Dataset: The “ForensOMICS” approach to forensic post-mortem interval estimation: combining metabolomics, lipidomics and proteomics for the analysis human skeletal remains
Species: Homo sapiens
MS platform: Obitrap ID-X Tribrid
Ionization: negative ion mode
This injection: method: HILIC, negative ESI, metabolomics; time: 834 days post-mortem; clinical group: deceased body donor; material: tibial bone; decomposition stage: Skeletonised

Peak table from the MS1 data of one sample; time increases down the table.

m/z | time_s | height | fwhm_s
658.447 | 433 | 3.5e4 | 7
625.382 | 433 | 3.5e4 | 8
590.489 | 433 | 3.2e4 | 7
815.480 | 433 | 2.7e4 | 6
643.425 | 433 | 4.7e4 | 6
635.484 | 433 | 2.9e4 | 4
657.437 | 433 | 2.7e4 | 3
698.410 | 433 | 2.6e4 | 15
865.579 | 434 | 1.2e5 | 9
404.289 | 434 | 3.4e4 | 30
876.600 | 434 | 3.0e4 | 13
627.380 | 434 | 2.5e4 | 7
649.371 | 434 | 6.1e4 | 81
525.370 | 434 | 4.3e4 | 6
846.413 | 434 | 2.6e4 | 18
841.564 | 434 | 2.5e4 | 14
723.479 | 435 | 8.0e4 | 6
636.480 | 435 | 6.5e4 | 6
690.505 | 435 | 2.9e4 | 4
628.467 | 435 | 4.0e4 | 8
420.904 | 435 | 2.5e4 | 9
914.745 | 436 | 5.8e4 | 9
775.482 | 436 | 3.7e4 | 9
947.611 | 437 | 7.8e4 | 6
666.488 | 437 | 5.3e4 | 3
850.624 | 437 | 5.2e4 | 6
901.622 | 438 | 5.1e4 | 6
922.598 | 438 | 4.0e4 | 7
712.480 | 438 | 8.0e4 | 6
716.470 | 438 | 6.4e4 | 5
552.497 | 438 | 5.9e4 | 6
637.514 | 438 | 3.6e4 | 5
687.494 | 438 | 3.5e4 | 5
748.428 | 438 | 3.0e4 | 9
686.834 | 438 | 2.8e4 | 29
809.625 | 439 | 6.2e4 | 6
580.448 | 439 | 4.3e4 | 10
744.524 | 439 | 2.8e4 | 3
800.588 | 440 | 1.2e5 | 5
921.595 | 440 | 7.9e4 | 7
